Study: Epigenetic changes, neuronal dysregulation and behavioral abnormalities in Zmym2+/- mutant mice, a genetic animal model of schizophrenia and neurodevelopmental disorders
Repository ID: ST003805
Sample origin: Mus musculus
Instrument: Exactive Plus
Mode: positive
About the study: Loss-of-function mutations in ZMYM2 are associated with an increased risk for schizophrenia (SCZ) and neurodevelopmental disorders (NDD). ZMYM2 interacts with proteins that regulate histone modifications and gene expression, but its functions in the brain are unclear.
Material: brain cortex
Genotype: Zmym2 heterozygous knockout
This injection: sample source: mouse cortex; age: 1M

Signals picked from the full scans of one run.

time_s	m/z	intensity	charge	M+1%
448	500.468	8.9e4	-	-
448	547.435	9.4e4	-	-
448	414.395	9.4e4	-	-
448	575.466	8.2e4	-	-
449	419.388	1.2e5	-	-
449	798.566	9.6e4	1	53
449	454.425	8.3e4	-	-
449	814.560	8.3e4	-	-
449	546.437	7.7e4	-	-
449	613.524	7.4e4	-	-
449	376.342	3.6e5	1	32
449	397.368	2.9e5	1	24
449	441.395	2.2e5	-	-
449	437.400	1.7e5	1	34
449	481.426	1.6e5	-	-
449	511.437	1.6e5	-	-
449	568.495	1.5e5	-	-
449	654.567	1.4e5	-	-
449	486.416	1.3e5	-	-
449	668.548	1.2e5	-	-
449	836.545	1.2e5	1	53
449	610.541	1.2e5	-	-
449	792.576	1.2e5	1	57
449	524.560	1.1e5	-	-
449	535.473	1.1e5	-	-
449	652.552	9.3e4	-	-
449	579.499	9.3e4	-	-
449	439.415	9.1e4	-	-
449	463.415	8.4e4	-	-
449	493.426	8.4e4	-	-
449	391.358	7.7e4	-	-
449	609.509	7.7e4	-	-
449	585.492	7.3e4	-	-
449	608.466	4.6e5	1	43
449	341.305	4.2e5	1	24
449	425.363	2.4e5	-	-
449	542.479	2.4e5	1	40
449	385.332	2.1e5	-	-
449	453.394	2.0e5	-	-
449	626.536	2.0e5	1	45
449	348.311	1.9e5	-	-
449	461.363	1.7e5	-	-
449	332.288	1.5e5	-	-
449	556.459	1.5e5	-	-
449	640.516	1.1e5	-	-
449	581.515	1.1e5	-	-
449	395.352	1.1e5	-	-
449	462.147	1.0e5	-	-
449	413.327	9.4e4	-	-
449	521.457	9.0e4	-	-
449	656.548	8.4e4	-	-
449	754.620	7.4e4	-	-
449	612.521	2.0e5	-	-
449	776.581	1.6e5	1	54
449	383.316	1.5e5	-	-
449	552.197	1.5e5	-	-
449	512.468	1.4e5	-	-
449	820.700	1.0e5	-	-
449	372.320	9.6e4	-	-
449	581.479	9.4e4	-	-
449	481.389	9.0e4	-	-
449	572.489	7.0e4	-	-
450	528.463	1.6e5	-	-
450	514.411	1.3e5	1	36
450	458.385	1.2e5	-	-
450	537.453	1.1e5	-	-
450	452.355	9.1e4	-	-
450	526.412	8.6e4	-	-
450	423.384	7.8e4	-	-
450	628.516	7.4e4	-	-
450	497.384	7.4e4	-	-
450	577.483	7.2e4	-	-
450	821.697	4.5e5	1	62
450	792.692	2.2e5	2	104
450	525.452	1.9e5	-	-
450	455.374	1.6e5	-	-
450	655.336	1.4e5	-	-
450	710.594	1.4e5	-	-
450	599.510	1.3e5	2	49
450	523.473	1.3e5	-	-
450	435.346	1.2e5	-	-
450	477.431	1.2e5	-	-
450	616.480	9.6e4	-	-
450	642.532	9.1e4	-	-
450	570.438	8.4e4	-	-
450	491.447	8.1e4	-	-
450	432.886	7.7e4	-	-
450	365.106	7.6e4	-	-
450	488.395	7.5e4	-	-
450	553.448	7.5e4	-	-
450	726.588	7.3e4	-	-
450	395.316	7.2e4	-	-
450	525.416	7.0e4	-	-
450	453.351	3.7e5	1	37
450	404.389	3.2e5	1	25
450	386.378	1.6e5	1	36
450	469.390	1.6e5	-	-
450	542.443	1.4e5	-	-
450	287.273	1.2e5	-	-
450	626.501	1.2e5	-	-
450	388.366	1.0e5	-	-
450	421.368	9.8e4	-	-
450	614.500	9.6e4	-	-
450	416.338	9.0e4	-	-
450	985.869	8.7e4	2	146
450	586.469	8.0e4	-	-
450	329.269	7.6e4	-	-
450	483.369	7.0e4	-	-
450	416.374	1.5e5	-	-
450	551.468	9.8e4	-	-
450	638.501	7.5e4	-	-
450	553.198	7.5e4	-	-
451	393.337	1.3e5	-	-
451	314.277	1.3e5	-	-
451	430.889	1.1e5	-	-
451	355.285	1.0e5	-	-
451	529.465	8.8e4	-	-
451	535.436	8.0e4	-	-
451	353.305	7.8e4	-	-
451	670.526	7.6e4	-	-
451	243.211	2.9e5	1	20
451	387.362	2.7e5	-	-
451	556.494	2.2e5	-	-
451	401.378	1.5e5	-	-
451	257.227	1.4e5	-	-
451	797.706	1.3e5	-	-
451	313.288	1.2e5	-	-
451	259.242	1.1e5	-	-
451	233.226	1.0e5	-	-
451	595.494	1.0e5	-	-
451	285.258	9.9e4	-	-
451	670.562	8.8e4	-	-
451	507.404	7.8e4	-	-
451	374.327	7.4e4	-	-
451	247.242	7.3e4	-	-
451	229.195	7.1e4	-	-
451	273.258	7.1e4	-	-
451	297.243	7.0e4	-	-
451	495.442	2.4e5	1	31
451	477.393	1.7e5	-	-
451	467.410	1.7e5	-	-
451	397.332	1.6e5	-	-
451	497.421	1.5e5	-	-
451	500.432	1.5e5	-	-
451	441.358	1.4e5	-	-
451	327.290	1.1e5	-	-
451	280.103	1.1e5	-	-
451	381.337	8.9e4	-	-
451	698.558	8.2e4	-	-
451	752.605	7.8e4	-	-
451	808.550	7.3e4	-	-
451	413.363	4.5e5	1	25
451	472.437	4.2e5	1	30
451	567.499	2.1e5	-	-
451	582.510	1.4e5	-	-
451	379.321	1.2e5	-	-
451	427.343	1.1e5	-	-
451	506.294	1.0e5	-	-
451	467.373	1.0e5	-	-
451	710.558	9.7e4	-	-
451	584.454	9.6e4	-	-
451	449.400	9.5e4	-	-
451	641.556	8.8e4	-	-
451	556.422	8.3e4	-	-
451	696.543	8.3e4	-	-
451	339.290	7.9e4	-	-
451	439.342	7.3e4	-	-
451	684.541	7.3e4	-	-
452	399.347	3.1e5	1	23
452	570.510	2.0e5	-	-
452	598.505	2.0e5	-	-
452	570.475	1.8e5	1	35
452	483.405	1.7e5	-	-
452	528.427	1.4e5	-	-
452	343.285	1.2e5	-	-
452	654.532	1.2e5	-	-
452	612.485	1.2e5	-	-
452	624.557	1.1e5	-	-
452	537.489	1.0e5	-	-
452	341.129	9.2e4	-	-
452	682.598	8.9e4	-	-
452	399.311	7.9e4	-	-
452	386.350	7.8e4	-	-
452	623.525	7.1e4	-	-
452	509.457	2.6e5	1	33
452	539.468	2.3e5	-	-
452	455.410	2.0e5	-	-
452	469.426	1.7e5	-	-
452	357.300	1.6e5	-	-
452	483.442	1.5e5	-	-
452	472.401	1.4e5	-	-
452	696.578	1.3e5	-	-
452	668.582	1.3e5	-	-
452	722.554	1.1e5	2	54
452	285.243	1.1e5	-	-
452	507.442	1.0e5	-	-
452	495.405	9.8e4	-	-
452	444.369	9.8e4	-	-
452	557.497	9.5e4	-	-
452	565.483	9.5e4	-	-
452	351.290	9.5e4	-	-
452	509.421	9.3e4	-	-
452	330.301	8.9e4	-	-
452	518.406	8.8e4	-	-
452	367.321	8.7e4	-	-
452	431.393	8.3e4	-	-
452	504.390	8.1e4	-	-
452	563.468	7.3e4	-	-
452	549.488	7.2e4	-	-
452	561.450	7.1e4	-	-
452	439.379	2.2e5	-	-
452	640.552	2.1e5	-	-
452	383.331	1.9e5	1	34
452	584.490	1.6e5	-	-
452	514.447	1.5e5	1	41
452	598.469	1.1e5	-	-
452	435.384	1.0e5	-	-
452	568.458	9.8e4	-	-
452	486.380	9.7e4	-	-
452	567.463	8.8e4	-	-
452	666.568	8.6e4	-	-
452	794.651	7.8e4	-	-
452	738.589	7.4e4	-	-
452	668.511	6.9e4	-	-
453	505.291	2.8e5	-	-
453	553.483	2.3e5	-	-
453	682.563	1.2e5	-	-
453	430.353	8.6e4	-	-
453	430.390	2.8e5	-	-
453	385.347	1.7e5	-	-
453	584.526	1.2e5	-	-
453	523.436	1.2e5	-	-
453	500.395	1.2e5	-	-
453	724.610	1.1e5	-	-
453	234.951	9.6e4	-	-
453	571.513	8.7e4	-	-
453	299.258	8.5e4	-	-
453	593.515	8.2e4	-	-
453	740.604	7.1e4	-	-
453	596.526	1.3e5	-	-
453	388.343	1.3e5	-	-
453	367.337	7.9e4	-	-
453	738.625	7.3e4	-	-
453	453.431	8.7e4	-	-
453	272.259	7.4e4	-	-
454	288.923	9.6e4	-	-
455	562.451	1.4e5	-	-
455	642.211	1.2e5	1	63
455	463.341	7.6e4	-	-
455	580.579	7.2e4	-	-
455	553.391	5.9e5	1	33
455	524.558	1.0e5	-	-
455	589.481	6.9e4	-	-
455	940.970	1.2e5	-	-
455	442.405	1.1e5	-	-
455	302.938	1.0e5	-	-
455	540.500	8.9e4	-	-
456	598.541	7.8e4	-	-
456	568.530	7.3e4	-	-
456	918.989	1.6e5	2	66
456	940.468	1.3e5	-	-
456	243.942	7.1e4	-	-
456	516.427	4.9e5	1	34
456	407.352	1.0e5	-	-
457	657.236	2.8e5	1	33
457	918.487	1.8e5	-	-
457	547.403	1.4e5	-	-
457	521.383	1.4e5	-	-
457	530.442	7.0e4	-	-
457	578.446	2.4e5	1	35
457	526.483	1.1e5	-	-
458	429.395	1.5e5	-	-
458	446.421	2.0e5	1	35
458	491.408	1.9e5	-	-
458	427.379	5.8e5	1	26
458	451.377	5.0e5	1	27
458	449.361	2.4e5	-	-
458	444.405	2.3e5	1	34
458	487.456	9.2e4	-	-
458	409.384	1.1e5	1	34
458	399.384	9.3e4	-	-
459	486.453	2.7e5	-	-
460	456.404	1.5e5	1	30
461	385.274	4.6e5	1	32
461	867.518	1.7e5	1	58
461	236.084	8.8e4	-	-
461	849.508	7.7e4	1	70
461	889.500	2.7e5	1	70
461	911.483	1.0e5	1	51
461	751.573	9.2e4	-	-
462	411.275	1.4e5	1	26
462	360.325	3.3e5	1	25
463	379.249	2.1e5	-	-
464	640.589	9.1e4	-	-
464	652.517	3.1e5	1	52
465	860.546	1.9e5	1	60
466	412.389	9.8e4	-	-
467	466.396	1.3e5	-	-
467	678.508	6.4e5	1	39
467	411.384	3.5e5	-	-
467	433.366	9.7e4	1	27
468	474.453	9.5e4	1	35
468	397.369	2.7e5	1	24
468	428.411	1.5e5	1	36
469	368.389	1.5e5	-	-
470	675.545	1.7e5	1	50
470	507.404	1.1e5	-	-
471	443.305	7.5e4	-	-
472	444.421	1.4e5	-	-
472	442.302	4.3e5	-	-
473	413.267	2.3e5	-	-
473	697.487	1.2e5	1	51
474	522.598	3.6e5	1	37
474	450.158	2.0e5	-	-
476	500.468	1.2e5	1	44
477	460.437	2.9e5	1	34
477	443.410	2.2e5	-	-
477	481.366	1.1e5	1	38
477	474.453	1.0e5	1	38
477	678.476	8.3e4	1	42
477	505.424	7.0e4	-	-
477	704.524	5.5e5	1	43
477	780.530	8.4e4	1	50
477	928.008	1.6e5	-	-
478	949.460	1.7e5	2	85
478	919.495	6.5e5	2	102
478	941.476	3.7e5	2	94
478	366.140	2.1e5	-	-
478	938.469	1.2e5	-	-
478	939.007	8.1e4	2	89
478	783.930	7.6e4	2	95
478	510.489	7.6e4	-	-
478	1005.948	7.0e4	2	69
478	772.939	4.6e5	2	75
478	936.522	2.8e5	2	90
478	952.468	2.5e5	2	99
478	963.458	1.9e5	2	79
478	930.485	1.6e5	2	112
478	928.511	1.5e5	-	-
478	960.451	1.3e5	2	114
478	292.103	7.2e4	-	-
478	274.093	1.1e5	-	-
478	794.921	9.9e4	2	86
478	449.376	8.4e4	-	-
479	532.471	1.6e5	1	38
479	938.968	7.6e4	-	-
479	701.560	2.3e5	1	45
479	929.012	8.6e4	-	-
480	721.587	1.7e5	-	-
481	385.236	2.2e5	-	-
481	425.400	1.8e5	1	28
481	722.591	7.7e4	-	-
482	479.408	2.1e5	1	33
482	430.379	1.4e5	1	46
482	519.440	9.3e4	1	39
482	452.364	8.5e4	-	-
482	654.380	1.0e5	-	-
482	429.374	1.3e5	-	-
483	692.524	2.2e5	1	48
483	728.524	1.1e5	1	55
484	723.504	7.8e4	1	45
484	451.149	7.3e4	-	-
484	924.478	1.6e5	1	57
485	902.496	3.1e5	1	55
485	800.520	1.0e5	1	46
485	778.540	7.1e5	1	51
485	442.426	9.0e4	-	-
485	719.572	2.3e5	1	48
485	475.379	1.2e5	1	37
486	736.493	1.6e5	1	48
486	367.337	7.0e4	-	-
486	252.046	3.0e5	-	-
488	558.487	6.7e5	1	34
488	856.514	5.7e5	1	54
488	806.545	1.5e5	1	43
488	518.494	1.2e5	1	32
488	726.589	1.1e5	-	-
488	536.505	2.9e5	1	38
488	878.496	8.7e4	-	-
488	658.527	8.1e4	-	-
489	858.521	1.0e5	-	-
489	549.414	1.2e5	1	37
489	776.522	9.0e4	1	44
489	832.514	7.6e4	1	59
489	668.620	1.7e5	1	56
489	544.459	1.3e5	1	40
490	776.234	1.6e5	1	75
490	900.562	9.7e4	1	50
491	638.610	7.2e4	-	-
491	441.395	1.7e5	-	-
492	509.506	3.6e5	1	36
492	680.548	1.6e5	1	60
492	226.952	1.0e5	-	-
492	531.488	7.2e4	-	-
493	718.539	2.7e5	1	48
493	270.978	1.2e5	-	-
493	882.530	3.9e5	-	-
493	700.574	1.2e5	-	-
493	514.485	1.0e5	-	-
494	722.556	4.8e5	1	45
